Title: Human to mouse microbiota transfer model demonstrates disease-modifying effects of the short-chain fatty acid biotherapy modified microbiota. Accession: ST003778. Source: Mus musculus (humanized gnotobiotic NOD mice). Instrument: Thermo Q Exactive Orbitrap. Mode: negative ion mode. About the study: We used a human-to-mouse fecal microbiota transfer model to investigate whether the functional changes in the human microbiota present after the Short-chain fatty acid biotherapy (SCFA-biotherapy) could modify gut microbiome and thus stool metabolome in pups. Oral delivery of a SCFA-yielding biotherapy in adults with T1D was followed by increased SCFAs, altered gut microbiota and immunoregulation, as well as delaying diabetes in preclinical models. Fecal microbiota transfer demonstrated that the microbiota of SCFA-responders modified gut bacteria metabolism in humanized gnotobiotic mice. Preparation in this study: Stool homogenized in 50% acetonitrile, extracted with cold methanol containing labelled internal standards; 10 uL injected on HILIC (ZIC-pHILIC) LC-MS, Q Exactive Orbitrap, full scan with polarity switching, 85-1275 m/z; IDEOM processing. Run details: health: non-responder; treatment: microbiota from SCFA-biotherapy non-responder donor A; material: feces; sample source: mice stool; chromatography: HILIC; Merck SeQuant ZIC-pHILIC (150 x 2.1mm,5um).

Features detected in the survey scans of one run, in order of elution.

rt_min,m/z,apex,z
5.19,377.2179,4.7e5,-
5.19,554.1395,4.6e5,-
5.19,380.1819,3.6e5,-
5.19,259.1305,3.1e5,-
5.19,269.1150,2.9e5,-
5.19,329.0866,2.8e5,-
5.21,259.1551,1.9e6,-
5.21,609.1453,6.1e5,-
5.21,235.0614,5.6e5,-
5.21,424.2481,4.1e5,-
5.21,366.1189,4.1e5,-
5.21,159.1026,3.8e5,-
5.21,515.2908,3.7e5,-
5.21,340.1398,3.3e5,-
5.21,155.0713,3.2e5,-
5.21,408.1297,3.2e5,-
5.21,301.0925,3.1e5,-
5.21,274.0737,3.1e5,-
5.21,363.1077,2.7e5,-
5.22,235.1086,5.4e5,-
5.22,290.1031,4.9e5,-
5.22,310.1418,3.9e5,-
5.22,413.1083,3.2e5,-
5.22,371.0975,3.0e5,-
5.24,361.0920,7.0e5,-
5.24,256.0819,6.5e5,-
5.24,114.0686,6.2e5,-
5.24,241.1076,5.8e5,-
5.24,322.0930,5.7e5,-
5.24,300.1085,4.5e5,-
5.24,321.0616,4.0e5,-
5.24,224.0563,3.4e5,-
5.24,310.1281,3.3e5,-
5.24,138.0560,3.2e5,-
5.25,295.0822,2.1e6,-
5.25,253.0717,2.0e6,-
5.25,229.1444,1.8e6,-
5.25,311.0774,1.3e6,-
5.25,215.1400,9.5e5,-
5.25,313.1086,8.0e5,-
5.25,606.4089,7.9e5,-
5.25,244.0826,7.6e5,-
5.25,281.0665,6.4e5,-
5.25,301.0566,4.7e5,-
5.25,101.0242,4.1e5,-
5.25,207.0667,3.5e5,-
5.25,237.1133,3.3e5,-
5.25,311.1259,2.8e5,-
5.27,270.0973,1.0e6,-
5.27,230.1032,4.3e5,-
5.27,354.1191,4.2e5,-
5.27,170.0822,3.4e5,-
5.27,284.0775,3.0e5,-
5.27,181.0693,2.9e5,-
5.28,257.1028,5.0e5,-
5.28,195.0664,4.3e5,-
5.28,195.5876,3.4e5,-
5.28,365.1964,2.3e5,-
5.30,195.0297,8.5e5,-
5.30,322.1423,5.1e5,-
5.30,369.1179,4.1e5,-
5.30,359.1255,4.0e5,-
5.30,475.1241,4.0e5,-
5.30,248.0578,3.3e5,-
5.30,205.0714,3.3e5,-
5.30,186.1136,3.3e5,-
5.30,309.0618,2.7e5,-
5.31,212.0927,5.4e5,-
5.31,396.1284,3.4e5,-
5.31,331.1513,2.6e5,-
5.33,242.0908,9.4e5,-
5.33,302.1722,8.8e5,-
5.33,352.1042,3.8e5,-
5.33,197.0819,3.6e5,-
5.33,396.1018,3.0e5,-
5.33,433.1135,2.4e5,-
5.36,405.0494,9.4e5,-
5.36,123.9020,8.0e5,-
5.36,266.0669,4.9e5,-
5.36,114.9362,4.1e5,-
5.36,245.1030,3.2e5,-
5.36,235.1702,2.7e5,-
5.36,374.1249,2.5e5,-
5.36,213.0404,2.5e5,-
5.36,116.0716,2.4e5,-
5.36,315.0519,2.3e5,-
5.38,149.0607,3.1e5,-
5.38,144.0454,2.9e5,-
5.38,200.0566,2.9e5,-
5.39,424.2469,3.8e5,-
5.39,298.0926,3.1e5,-
5.39,249.0421,2.4e5,-
5.41,279.0994,3.9e5,-
5.41,164.0716,2.8e5,-
5.41,432.1296,2.5e5,-
5.41,332.1823,2.4e5,-
5.42,125.8998,6.2e5,-
5.42,297.0614,5.1e5,-
5.42,490.3611,3.8e5,-
5.42,281.1291,3.7e5,-
5.42,289.0932,2.6e5,-
5.42,267.1232,2.6e5,-
5.42,552.2672,2.4e5,-
5.44,455.3524,3.3e5,-
5.44,167.0714,2.3e5,-
5.45,296.0857,3.2e5,-
5.45,202.0745,2.6e5,-
5.48,300.1930,2.7e5,-
5.50,315.0717,3.9e5,-
5.50,169.0982,3.7e5,-
5.50,323.1618,2.7e5,-
5.50,357.2141,2.6e5,-
5.50,441.2117,2.6e5,-
5.50,289.1921,2.6e5,-
5.53,393.1915,3.5e5,-
5.53,281.1279,3.1e5,-
5.53,391.1026,2.7e5,-
5.53,333.1911,2.3e5,-
5.53,172.0979,2.3e5,-
5.56,389.1244,3.1e5,-
5.56,363.1086,2.9e5,-
5.56,298.0699,2.8e5,-
5.56,257.1145,2.6e5,-
5.56,496.3097,2.5e5,-
5.56,269.1149,2.3e5,-
5.57,393.2639,3.1e5,-
5.57,392.1356,2.7e5,-
5.57,406.2678,2.7e5,-
5.57,282.6402,2.4e5,-
5.59,196.0943,3.6e5,-
5.59,363.0719,3.2e5,-
5.59,405.1586,2.8e5,-
5.59,337.1403,2.8e5,-
5.59,200.0564,2.5e5,-
5.59,400.1953,2.5e5,-
5.59,284.0777,2.5e5,-
5.60,112.9855,2.3e6,-
5.60,381.1914,3.8e5,-
5.60,296.1324,3.1e5,-
5.60,441.2117,3.1e5,-
5.60,378.0925,2.9e5,-
5.62,166.0544,1.1e6,-
5.62,215.1289,4.9e5,-
5.62,359.1247,4.0e5,-
5.62,194.0786,3.0e5,-
5.62,314.1241,2.8e5,-
5.62,229.1080,2.6e5,-
5.62,237.0598,2.6e5,-
5.62,327.1565,2.4e5,-
5.63,324.0805,6.5e5,-
5.63,322.1292,3.8e5,-
5.63,369.1184,2.7e5,-
5.63,213.0879,2.6e5,-
5.63,408.1305,2.6e5,-
5.63,331.1513,2.5e5,-
5.63,316.1873,2.5e5,-
5.63,597.1449,2.5e5,-
5.63,346.0931,2.4e5,-
5.63,413.2081,2.3e5,-
5.65,288.1897,1.6e6,-
5.65,256.1180,9.1e5,-
5.65,285.0974,4.6e5,-
5.65,324.1570,2.6e5,-
5.65,318.0663,2.3e5,-
5.66,131.0713,1.7e6,-
5.66,255.0663,1.0e6,-
5.66,394.1140,4.1e5,-
5.66,420.1299,3.5e5,-
5.66,274.1297,3.2e5,-
5.66,439.1714,2.8e5,-
5.66,390.1198,2.7e5,-
5.66,159.1026,2.7e5,-
5.66,329.1828,2.4e5,-
5.66,249.0421,2.4e5,-
5.68,192.0669,4.4e5,-
5.68,410.1449,3.4e5,-
5.68,299.1135,3.1e5,-
5.68,320.1339,2.6e5,-
5.68,235.0275,2.3e5,-
5.69,250.0720,1.2e6,-
5.69,210.0771,1.1e6,-
5.69,243.0512,5.1e5,-
5.69,254.0668,5.1e5,-
5.69,260.1139,4.7e5,-
5.69,385.1137,3.4e5,-
5.69,319.1308,3.1e5,-
5.69,193.0170,2.8e5,-
5.69,222.0883,2.8e5,-
5.69,248.0576,2.7e5,-
5.69,361.1406,2.7e5,-
5.69,181.0691,2.6e5,-
5.71,170.0822,3.5e5,-
5.71,340.1397,2.4e5,-
5.71,309.0617,2.4e5,-
5.71,258.0983,2.3e5,-
5.72,181.0506,4.8e5,-
5.72,335.1258,3.0e5,-
5.72,334.1290,2.8e5,-
5.72,275.0771,2.4e5,-
5.74,190.0544,8.6e5,-
5.74,307.0712,4.3e5,-
5.74,187.0975,3.3e5,-
5.74,96.9697,3.2e5,-
5.75,137.0607,5.2e5,-
5.75,191.0564,2.8e5,-
5.77,323.1258,3.0e5,-
5.78,102.0640,3.7e5,-
5.78,364.1402,2.6e5,-
5.80,247.1193,7.9e5,-
5.80,143.0713,2.4e5,-
5.81,202.1280,2.3e5,-
5.83,315.0517,2.4e5,-
5.84,283.0613,5.3e5,-
5.84,223.1087,3.7e5,-
5.84,340.1038,2.8e5,-
5.86,144.0454,3.4e5,-
5.86,393.1888,2.3e5,-
5.86,313.1412,2.3e5,-
5.87,269.0151,2.7e5,-
5.90,308.0770,2.9e5,-
5.90,323.1248,2.5e5,-
5.94,183.0492,3.3e5,-
5.94,261.1348,2.8e5,-
5.95,243.1240,1.3e6,-
5.95,247.0823,2.9e5,-
5.95,375.1453,2.7e5,-
5.95,403.1717,2.4e5,-
5.97,231.1347,9.2e5,-
5.97,153.0193,3.1e5,-
5.97,185.0647,2.4e5,-
5.98,448.1616,2.8e5,-
5.98,279.1350,2.7e5,-
5.98,335.1252,2.5e5,-
5.98,275.0771,2.5e5,-
5.98,319.1302,2.5e5,-
5.98,302.1483,2.3e5,-
6.00,169.0870,2.3e5,-
6.01,130.0872,3.0e5,-
6.01,164.0353,2.6e5,-
6.01,289.0930,2.5e5,-
6.03,288.1559,4.3e5,-
6.04,383.0975,2.7e5,-
6.04,185.0818,2.4e5,-
6.06,396.1293,3.4e5,-
6.07,265.0917,8.4e5,-
6.07,106.0410,4.5e5,-
6.07,298.0929,3.2e5,-
6.07,296.0861,2.9e5,-
6.12,122.0660,2.3e5,-
6.13,272.0646,2.1e6,-
6.13,121.0582,4.2e5,-
6.15,408.1294,2.5e5,-
6.15,202.0178,2.4e5,-
6.16,298.0694,2.9e5,-
6.19,189.0768,5.5e5,-
6.19,202.1085,2.8e5,-
6.19,184.0978,2.5e5,-
6.21,258.1449,3.5e5,-
6.21,244.1280,2.6e5,-
6.21,296.0860,2.6e5,-
6.22,253.0506,1.2e6,-
6.22,369.1182,2.3e5,-
6.27,116.0716,2.5e5,-
6.30,382.1616,2.8e5,-
6.36,94.9805,1.4e6,-
6.44,144.9753,9.9e5,-
6.51,217.1192,3.0e5,-
6.53,100.9855,2.2e6,-
6.56,282.6400,7.3e5,-
6.57,94.9805,1.3e6,-
6.59,115.0763,3.2e5,-
6.62,303.0906,4.9e5,-
6.62,122.9675,4.3e5,-
6.63,452.2778,6.7e5,-
6.65,229.1557,2.8e5,-
6.66,106.0409,1.3e6,-
6.68,289.1114,3.5e5,-
6.70,290.1361,1.4e6,2
6.71,248.0928,5.1e5,-
6.71,269.0152,2.4e5,-
6.73,193.0171,3.1e5,-
6.73,322.1290,2.3e5,-
6.74,256.0649,9.5e5,-
6.76,237.0404,1.3e6,1
6.76,424.2465,2.5e5,-
6.77,131.0712,1.6e6,-
6.79,94.9805,1.3e6,-
6.80,106.0409,1.8e6,-
6.83,291.0487,6.0e5,-
6.83,353.0490,5.2e5,-
6.86,594.2773,2.5e5,-
6.96,166.9573,2.9e5,-
6.97,297.1711,2.4e5,-
6.99,108.9961,4.4e5,-
7.02,150.9892,3.2e5,-
7.05,94.9805,1.4e6,-
7.05,391.2852,2.5e5,-
7.06,87.0450,1.2e6,-
7.10,283.1336,3.5e5,-
7.13,135.9708,8.8e5,-
7.14,94.9805,1.4e6,-
7.17,431.1195,3.6e5,-
7.19,188.9392,4.0e5,-
7.23,184.9678,3.6e5,-
7.25,94.9805,1.5e6,-
7.29,313.1082,3.5e5,-
7.29,283.0946,2.4e5,-
7.34,143.1076,7.5e5,-
7.36,569.3016,4.5e5,-
7.36,284.2675,2.9e5,-
7.37,227.2015,1.6e6,-
7.37,515.1217,4.9e5,-
7.37,283.1136,2.8e5,-
7.39,94.9805,1.6e6,-
7.39,315.0983,2.8e5,-
7.39,239.1400,2.7e5,-
7.39,167.0712,2.6e5,-
7.40,107.0361,1.5e6,-
7.40,145.0516,1.2e6,-
7.40,109.0406,1.1e6,-
7.40,91.0300,6.4e5,-
7.40,111.0563,5.0e5,-
7.40,123.0563,4.7e5,-
7.40,173.0825,3.2e5,-
7.40,203.1288,3.0e5,-
7.40,194.9968,2.6e5,-
7.42,132.0565,8.5e5,-
7.42,163.0622,5.2e5,-
7.42,159.0671,3.3e5,-
7.42,127.0512,2.6e5,-
7.43,177.0919,3.1e5,-
7.43,187.1087,2.6e5,-
7.45,316.1354,1.7e6,-
7.45,322.1155,3.2e5,-
7.45,242.2206,2.8e5,-
7.46,116.9344,1.5e6,-
7.46,255.0663,5.5e5,-
7.48,283.2643,1.2e6,-
7.48,137.0242,5.9e5,-
7.48,299.1283,4.8e5,-
7.48,558.2677,4.5e5,-
7.48,455.1012,4.1e5,-
7.48,485.3262,3.5e5,-
7.49,284.6469,7.8e5,2
7.49,500.3094,6.7e5,-
7.49,248.0926,6.4e5,-
7.49,942.5113,6.0e5,-
7.49,531.2981,5.0e5,-
7.49,307.0828,4.7e5,-
7.49,494.6963,4.6e5,-
7.49,91.0219,4.3e5,-
7.49,199.1702,4.0e5,-
7.51,256.0647,1.8e6,-
7.51,515.2978,8.4e5,-
7.51,125.8997,8.2e5,-
7.51,298.1323,7.8e5,2
7.51,202.0177,6.2e5,-
7.51,316.6362,5.9e5,-
7.51,327.1353,5.4e5,-
7.51,253.1081,5.2e5,-
7.51,306.6252,5.2e5,-
7.51,255.1340,5.1e5,-
7.51,393.1666,5.0e5,-
7.51,391.1795,4.8e5,-
7.51,279.0869,4.6e5,-
7.51,235.6188,4.6e5,-
7.52,255.0180,8.2e5,-
7.52,232.0598,7.1e5,-
7.52,264.1381,6.5e5,-
7.52,201.1134,4.9e5,-
7.52,234.6110,4.5e5,-
7.52,327.1807,4.2e5,-
7.52,558.7696,4.0e5,-
7.52,638.3117,3.9e5,-
7.54,301.1442,1.3e6,-
7.54,573.2730,1.3e6,2
7.54,675.3024,7.6e5,2
7.54,465.3221,6.6e5,-
7.54,289.6298,5.8e5,-
7.54,472.7452,5.7e5,-
7.54,294.1792,5.6e5,-
7.54,230.1032,5.1e5,-
7.54,407.2077,4.4e5,-
7.55,243.1713,1.1e6,-
7.55,255.1230,6.7e5,-
7.55,579.2637,5.4e5,-
7.57,123.9019,1.6e6,-
7.57,487.3061,1.2e6,-
7.58,351.0391,1.7e6,-
7.60,195.0858,2.0e6,-
7.60,236.0909,2.0e6,-
7.60,157.0505,1.9e6,-
7.60,318.0977,1.8e6,-
7.60,204.0329,1.8e6,-
7.60,109.0294,1.5e6,-
7.60,373.1121,1.4e6,-
7.61,256.0822,2.5e6,-
7.61,353.0873,2.5e6,-
7.61,308.0770,2.4e6,-
7.61,222.0890,2.3e6,-
